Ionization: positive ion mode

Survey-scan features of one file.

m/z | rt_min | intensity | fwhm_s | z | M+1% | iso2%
155.009 | 18.82 | 3.1e1 | 9 | - | - | -
112.966 | 18.82 | 6.1e0 | 4 | - | - | -
241.893 | 18.84 | 1.1e1 | 6 | - | - | -
136.956 | 18.84 | 8.1e0 | 3 | - | - | -
107.957 | 18.85 | 1.8e1 | 9 | - | - | -
128.959 | 18.87 | 2.7e1 | 9 | - | - | -
258.893 | 18.87 | 1.8e1 | 4 | - | - | -
135.948 | 18.90 | 3.4e1 | 6 | - | - | -
246.869 | 18.90 | 1.8e1 | 5 | - | - | -
258.897 | 18.91 | 1.7e1 | 4 | - | - | -
185.990 | 18.91 | 1.6e1 | 12 | - | - | -
195.925 | 18.91 | 6.1e0 | 5 | - | - | -
111.029 | 18.92 | 5.1e0 | 4 | - | - | -
193.929 | 18.93 | 5.1e0 | 3 | - | - | -
201.006 | 18.94 | 1.1e1 | 4 | - | - | -
158.968 | 18.95 | 4.0e1 | 13 | - | - | -
139.965 | 18.95 | 2.2e1 | 4 | - | - | -
151.953 | 18.96 | 8.1e0 | 5 | - | - | -
115.971 | 18.96 | 5.1e0 | 4 | - | - | -
135.951 | 18.97 | 3.9e1 | 14 | - | - | -
130.975 | 18.97 | 2.6e1 | 8 | - | - | -
107.953 | 18.97 | 1.5e1 | 10 | - | - | -
102.093 | 18.98 | 1.5e1 | 4 | - | - | -
182.991 | 18.98 | 1.2e1 | 6 | - | - | -
139.970 | 18.98 | 2.4e1 | 5 | - | - | -
130.968 | 18.98 | 2.1e1 | 5 | - | - | -
100.938 | 18.99 | 1.7e1 | 7 | - | - | -
201.016 | 19.03 | 1.0e1 | 5 | - | - | -
118.947 | 19.04 | 4.5e1 | 15 | - | - | -
145.965 | 19.04 | 1.8e1 | 5 | - | - | -
102.098 | 19.05 | 1.6e1 | 4 | - | - | -
128.960 | 19.06 | 2.2e1 | 3 | - | - | -
159.973 | 19.06 | 1.5e1 | 3 | - | - | -
140.972 | 19.06 | 6.1e0 | 4 | - | - | -
174.041 | 19.07 | 7.1e0 | 6 | - | - | -
117.940 | 19.08 | 3.6e1 | 34 | - | - | -
128.956 | 19.08 | 2.5e1 | 6 | - | - | -
116.956 | 19.08 | 7.1e0 | 4 | - | - | -
182.987 | 19.09 | 9.1e0 | 6 | - | - | -
160.995 | 19.12 | 2.1e1 | 15 | - | - | -
114.966 | 19.13 | 6.1e0 | 5 | - | - | -
163.943 | 19.15 | 1.2e1 | 4 | - | - | -
277.922 | 19.15 | 6.3e0 | 4 | - | - | -
184.987 | 19.17 | 7.1e0 | 6 | - | - | -
246.871 | 19.18 | 1.1e1 | 6 | - | - | -
185.990 | 19.20 | 1.2e1 | 7 | - | - | -
117.943 | 19.21 | 2.9e1 | 3 | - | - | -
100.933 | 19.21 | 1.0e1 | 6 | - | - | -
201.015 | 19.22 | 9.8e0 | 4 | - | - | -
107.077 | 19.22 | 8.1e0 | 5 | - | - | -
143.969 | 19.23 | 2.6e1 | 8 | - | - | -
158.968 | 19.25 | 4.3e1 | 10 | - | - | -
159.978 | 19.25 | 9.5e0 | 4 | - | - | -
107.960 | 19.25 | 1.3e1 | 4 | - | - | -
182.981 | 19.27 | 1.0e1 | 4 | - | - | -
408.797 | 19.27 | 8.1e0 | 5 | - | - | -
130.969 | 19.28 | 1.9e1 | 6 | - | - | -
202.027 | 19.28 | 5.1e0 | 5 | - | - | -
179.074 | 19.29 | 5.1e0 | 3 | - | - | -
142.971 | 19.30 | 2.0e1 | 6 | - | - | -
118.950 | 19.31 | 3.7e1 | 13 | - | - | -
128.034 | 19.31 | 5.9e0 | 9 | - | - | -
135.950 | 19.31 | 3.3e1 | 6 | - | - | -
178.001 | 19.33 | 5.1e0 | 3 | - | - | -
158.972 | 19.34 | 3.8e1 | 4 | - | - | -
139.970 | 19.36 | 2.0e1 | 4 | - | - | -
246.874 | 19.36 | 8.1e0 | 6 | - | - | -
163.949 | 19.37 | 1.1e1 | 7 | - | - | -
186.966 | 19.39 | 2.0e1 | 4 | - | - | -
221.050 | 19.41 | 5.1e0 | 3 | - | - | -
145.968 | 19.42 | 1.6e1 | 6 | - | - | -
185.992 | 19.43 | 1.2e1 | 6 | - | - | -
130.970 | 19.46 | 2.0e1 | 3 | - | - | -
